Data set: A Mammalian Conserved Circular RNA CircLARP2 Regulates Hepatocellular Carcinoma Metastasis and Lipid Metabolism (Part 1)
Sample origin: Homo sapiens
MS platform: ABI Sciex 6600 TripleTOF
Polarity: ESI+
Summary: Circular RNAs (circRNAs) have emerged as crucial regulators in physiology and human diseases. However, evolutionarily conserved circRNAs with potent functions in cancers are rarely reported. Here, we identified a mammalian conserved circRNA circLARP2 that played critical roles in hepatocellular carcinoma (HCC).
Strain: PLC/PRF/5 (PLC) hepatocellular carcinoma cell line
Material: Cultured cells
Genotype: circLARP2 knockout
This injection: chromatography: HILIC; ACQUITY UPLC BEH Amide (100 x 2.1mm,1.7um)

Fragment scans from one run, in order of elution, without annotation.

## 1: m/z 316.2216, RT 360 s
Ion m/z	100.072	128.956	144.107
Height	0.67	0.33	1.00

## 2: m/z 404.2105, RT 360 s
Ion m/z	173.088	244.136	257.089	284.053	284.067	315.164
Height	1.00	1.00	1.00	1.00	1.00	1.00

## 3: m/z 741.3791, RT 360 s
Ion m/z	164.024	535.287	649.375	741.386
Height	0.25	0.25	0.25	1.00

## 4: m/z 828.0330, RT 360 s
Ion m/z	775.310	825.411	828.033
Height	0.17	0.17	1.00

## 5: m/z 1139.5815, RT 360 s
Ion m/z	827.693	1109.589	1135.990	1139.578
Height	0.06	0.06	0.06	1.00

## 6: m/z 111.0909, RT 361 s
Ion m/z	56.050	70.060	81.047	82.055	96.077
Height	0.33	0.33	0.67	1.00	0.67

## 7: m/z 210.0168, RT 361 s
Ion m/z	59.052	72.080	94.058	96.073	96.083	109.073	118.988	118.999
Height	0.25	1.00	0.25	0.25	0.25	0.25	0.25	0.50

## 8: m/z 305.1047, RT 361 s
Ion m/z	62.979	120.005	164.026	174.010	176.059
Height	0.07	0.32	1.00	0.07	0.07

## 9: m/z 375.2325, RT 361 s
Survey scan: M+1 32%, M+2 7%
Ion m/z	70.065	72.083	112.082	129.096	140.077	157.112	173.125	175.117	202.116	234.139	244.147	245.125	245.134	262.140	262.165	299.138	358.178	358.207
Height	0.67	0.33	0.33	0.33	0.33	0.67	0.67	0.33	0.33	0.33	0.33	0.67	0.33	0.67	0.33	0.33	0.33	1.00

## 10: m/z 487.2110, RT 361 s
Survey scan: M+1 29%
Ion m/z	86.057	104.064	104.113	138.048	168.064	168.073	186.080	204.079
Height	0.50	0.50	0.50	0.50	1.00	0.50	1.00	1.00

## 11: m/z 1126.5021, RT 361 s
Ion m/z	1126.019	1126.330	1126.368	1126.481	1126.641	1126.830	1126.886
Height	0.05	0.05	0.05	1.00	0.10	0.10	0.10

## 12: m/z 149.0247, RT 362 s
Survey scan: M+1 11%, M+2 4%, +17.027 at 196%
Ion m/z	43.015	65.039	93.029
Height	1.00	1.00	1.00

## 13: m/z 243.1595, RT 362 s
Ion m/z	55.019	58.062	81.043	84.078	86.094	110.072	122.067	122.081	123.069	123.080	156.053
Height	0.33	0.33	0.33	0.33	0.33	0.67	1.00	0.67	0.33	0.33	0.33

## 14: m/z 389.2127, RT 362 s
Ion m/z	70.062	115.084	116.063	141.984	164.027	172.099	173.088	198.079	198.093	203.156	238.982	238.999	327.107	389.215
Height	0.15	0.15	0.15	1.00	0.15	0.30	0.15	0.30	0.15	0.30	0.15	0.60	0.15	0.30

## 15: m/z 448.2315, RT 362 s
Ion m/z	104.107	164.029	166.029	211.116	280.090	298.094	351.060	377.192
Height	0.33	1.00	0.33	0.67	0.33	0.33	0.33	0.33

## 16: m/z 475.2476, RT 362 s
Ion m/z	214.108	214.120	315.169
Height	0.50	0.50	1.00

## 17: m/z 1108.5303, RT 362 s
Ion m/z	1108.382	1108.433	1108.527	1108.588	1108.621	1109.018
Height	0.07	0.15	1.00	0.22	0.15	0.07

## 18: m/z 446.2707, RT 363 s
Ion m/z	112.085	119.999	140.077	157.100	164.036	177.080	183.149	225.165	242.195	253.170	270.194	305.061	305.078	327.082	327.105	358.199	375.221	375.237	375.251	429.236	429.266	429.286
Height	0.10	0.10	0.10	0.10	1.00	0.10	0.10	0.10	0.10	0.20	0.20	0.20	0.40	0.20	0.10	0.10	0.20	0.30	0.10	0.30	0.20	0.20

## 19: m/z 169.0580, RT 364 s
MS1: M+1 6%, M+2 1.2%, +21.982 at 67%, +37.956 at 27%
Ion m/z	55.054	96.064	134.056
Height	1.00	1.00	1.00

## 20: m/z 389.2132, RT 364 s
Ion m/z	70.062	116.060	128.954	141.991	155.077	158.087	158.100	172.103	203.148	215.106	239.006	259.155	319.151	353.201	389.210
Height	0.67	0.33	0.67	0.67	0.33	0.67	0.33	0.33	0.33	0.33	1.00	0.33	0.33	0.33	1.00

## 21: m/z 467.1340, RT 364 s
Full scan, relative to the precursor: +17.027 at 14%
Ion m/z	264.103	287.073	287.090	304.163
Height	0.50	1.00	1.00	0.50

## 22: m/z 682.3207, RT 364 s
Ion m/z	164.027	462.236	577.268	577.292
Height	1.00	1.00	1.00	1.00

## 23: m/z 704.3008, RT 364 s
Ion m/z	682.305
Height	1.00

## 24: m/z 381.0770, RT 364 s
Ion m/z	128.943	232.977	277.002
Height	1.00	1.00	1.00

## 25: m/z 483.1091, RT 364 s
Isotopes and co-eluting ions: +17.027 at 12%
Ion m/z	177.107
Height	1.00

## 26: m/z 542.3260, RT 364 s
Ion m/z	524.294	542.326
Height	0.33	1.00

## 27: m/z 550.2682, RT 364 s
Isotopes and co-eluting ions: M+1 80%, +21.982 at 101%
Ion m/z	200.135	200.149	228.129	347.198	550.268
Height	0.67	0.33	1.00	0.33	0.33

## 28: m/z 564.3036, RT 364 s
Ion m/z	164.029	180.010	436.208	502.072
Height	1.00	1.00	1.00	1.00

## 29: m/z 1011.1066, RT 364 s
Ion m/z	1007.938
Height	1.00

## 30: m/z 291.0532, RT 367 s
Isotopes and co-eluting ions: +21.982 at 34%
Ion m/z	62.985	87.036	120.000	144.924	146.114	150.002	150.013	150.030	164.035
Height	0.31	0.16	0.47	0.16	0.78	0.31	0.62	0.16	1.00

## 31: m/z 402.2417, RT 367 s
Ion m/z	128.952	146.121	402.241
Height	1.00	0.50	0.50

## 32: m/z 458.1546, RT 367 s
Ion m/z	128.946	255.065
Height	1.00	1.00

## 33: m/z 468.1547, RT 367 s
Ion m/z	133.076	133.088	164.022	238.993	336.096
Height	1.00	1.00	1.00	1.00	1.00

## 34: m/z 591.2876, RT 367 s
Ion m/z	305.058	335.021	426.048	530.907	531.879	591.293
Height	0.06	0.06	0.06	0.06	0.12	1.00

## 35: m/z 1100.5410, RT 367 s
Ion m/z	1100.429	1100.583	1100.634	1100.816	1100.909	1100.965	1101.040
Height	0.16	1.00	0.24	0.08	0.08	0.08	0.16

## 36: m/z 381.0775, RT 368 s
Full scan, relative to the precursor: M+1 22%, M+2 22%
Ion m/z	120.000	128.952	141.977	164.024	165.991	168.007	182.015	182.027	232.985	240.035	242.085	264.078	267.167	337.076	363.075
Height	0.34	0.66	0.34	1.00	0.34	0.66	0.66	0.34	0.34	0.34	0.34	0.34	0.34	0.34	0.34

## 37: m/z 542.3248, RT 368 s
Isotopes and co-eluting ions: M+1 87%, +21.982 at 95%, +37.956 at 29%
Ion m/z	164.020	177.032	212.089	218.134	218.159	307.163	325.163	325.181	331.237	379.189	396.238	428.043	428.270	428.302	440.020	524.290	524.328	525.320
Height	0.34	0.34	0.34	0.34	0.34	0.34	0.34	1.00	0.66	0.66	0.66	0.34	0.34	0.34	0.34	0.34	0.66	0.66

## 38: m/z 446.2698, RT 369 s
Ion m/z	62.982	70.061	112.077	119.999	147.108	157.103	157.112	164.027	166.091	211.118	219.123	225.182	228.131	228.140	305.056	324.196	358.196	375.232	428.267	429.254	429.280	446.270
Height	0.04	0.04	0.04	0.04	0.04	0.04	0.04	0.23	0.04	0.23	0.04	0.08	0.04	0.08	0.08	0.08	0.08	0.08	0.08	0.12	0.08	1.00

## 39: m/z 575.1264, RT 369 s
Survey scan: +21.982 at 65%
Ion m/z	70.064	110.079	122.019	144.926	150.008	151.988	153.994	154.004	160.044	164.024	165.984	176.065	176.080	191.043	217.060	220.041	241.033	295.078	297.090	335.092	335.121	416.086
Height	0.05	0.05	0.05	0.05	0.05	0.05	0.05	0.05	0.16	0.10	0.05	0.10	0.16	0.05	0.10	0.10	1.00	0.16	0.10	0.21	0.10	0.59

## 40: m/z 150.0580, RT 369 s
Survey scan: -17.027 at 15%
Ion m/z	56.048	62.985
Height	0.50	1.00

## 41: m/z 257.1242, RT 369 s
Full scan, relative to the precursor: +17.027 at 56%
Ion m/z	72.083	83.061	100.072	110.070
Height	0.20	0.20	0.20	1.00

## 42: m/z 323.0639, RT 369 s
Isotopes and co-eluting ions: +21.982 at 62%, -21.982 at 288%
Ion m/z	174.005	174.018	194.020	278.034	278.055
Height	0.33	0.67	1.00	1.00	1.00

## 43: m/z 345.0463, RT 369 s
Ion m/z	70.062	84.048	89.055	112.085	114.054	115.084	116.066	168.071	194.018	194.028	213.101	225.117	234.038	274.174	286.162	327.036
Height	1.00	0.50	0.50	1.00	1.00	0.50	0.50	0.50	0.50	0.50	1.00	0.50	0.50	0.50	0.50	0.50

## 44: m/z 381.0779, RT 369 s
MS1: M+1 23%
Ion m/z	179.998	182.017	232.006
Height	0.50	1.00	0.50

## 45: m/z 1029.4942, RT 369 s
Ion m/z	104.099	422.110	969.165
Height	1.00	1.00	1.00

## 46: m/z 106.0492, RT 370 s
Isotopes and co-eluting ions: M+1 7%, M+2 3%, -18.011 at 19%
Ion m/z	41.909	42.036	43.019	60.047	70.031	70.040
Height	0.06	1.00	0.09	0.88	0.06	0.06

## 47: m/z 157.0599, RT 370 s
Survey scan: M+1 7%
Ion m/z	72.076	81.043	82.055	83.058	111.056
Height	0.04	0.04	0.72	0.37	1.00

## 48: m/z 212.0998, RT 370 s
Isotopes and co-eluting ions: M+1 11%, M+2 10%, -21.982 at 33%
Ion m/z	45.032	55.054	153.142	166.093	167.083
Height	1.00	1.00	1.00	1.00	1.00

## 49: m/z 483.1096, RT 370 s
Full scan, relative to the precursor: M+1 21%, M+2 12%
Ion m/z	70.064	221.014	236.983	280.097	296.032	296.064	467.116
Height	0.25	0.25	0.25	0.50	0.25	1.00	0.25

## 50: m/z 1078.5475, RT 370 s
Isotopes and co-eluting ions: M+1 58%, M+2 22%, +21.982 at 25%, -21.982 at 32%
Ion m/z	821.398	821.435	1075.133	1075.193	1075.354	1078.550
Height	0.01	0.01	0.01	0.01	0.01	1.00

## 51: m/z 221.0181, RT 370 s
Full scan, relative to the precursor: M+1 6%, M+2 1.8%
Ion m/z	62.980	104.102	157.066
Height	1.00	1.00	1.00

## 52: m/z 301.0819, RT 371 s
Ion m/z	70.065	84.054	151.094	152.030	152.071	169.091	172.042	197.107	256.063
Height	0.50	0.50	1.00	0.50	0.50	0.50	1.00	0.50	0.50

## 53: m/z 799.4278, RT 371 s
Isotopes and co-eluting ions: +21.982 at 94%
Ion m/z	280.079	354.184	425.228	446.235	453.217	453.244	453.271	455.275	524.284	524.306	552.310	623.337	623.368	692.366	710.370	710.408	710.426	781.415	781.466	796.925	796.948
Height	0.40	0.20	0.20	0.20	0.20	0.60	0.40	0.20	0.60	0.40	0.40	1.00	0.80	0.20	0.40	0.20	0.20	0.20	0.20	0.40	0.20

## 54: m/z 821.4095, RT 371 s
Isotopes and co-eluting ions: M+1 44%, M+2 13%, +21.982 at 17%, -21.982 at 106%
Ion m/z	104.105	537.171	546.208	564.310	799.362	799.398	799.422	799.445	803.276	803.304	803.336	803.380	818.795	818.820
Height	0.67	0.33	0.33	0.33	0.33	0.67	0.67	1.00	0.67	0.67	0.33	0.33	0.33	0.33

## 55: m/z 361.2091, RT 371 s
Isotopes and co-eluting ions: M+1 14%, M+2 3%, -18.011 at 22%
Ion m/z	104.106
Height	1.00

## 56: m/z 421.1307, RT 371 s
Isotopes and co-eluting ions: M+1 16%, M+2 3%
Ion m/z	86.096	104.109	198.968	221.022	279.228	280.093
Height	0.08	0.38	0.06	0.41	0.04	1.00

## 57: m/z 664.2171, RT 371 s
Ion m/z	86.095	104.105	207.194	221.006	221.024	280.098	281.089	296.064	296.076	302.052	302.074	361.190	405.854	407.106	456.057	456.079	456.109	500.096	537.200	537.256	545.137	545.160
Height	0.04	0.20	0.04	0.04	0.04	1.00	0.04	0.16	0.08	0.04	0.04	0.04	0.04	0.89	0.16	0.20	0.12	0.08	0.81	0.08	0.08	0.12

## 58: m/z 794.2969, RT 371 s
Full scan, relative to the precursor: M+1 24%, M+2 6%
Ion m/z	104.105	280.088	537.197	794.297
Height	0.04	0.09	0.88	1.00

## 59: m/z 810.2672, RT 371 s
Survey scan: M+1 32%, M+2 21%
Ion m/z	296.059	361.203	537.191	553.176	794.309
Height	0.48	0.05	0.07	1.00	0.22

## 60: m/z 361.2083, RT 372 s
Ion m/z	104.107
Height	1.00
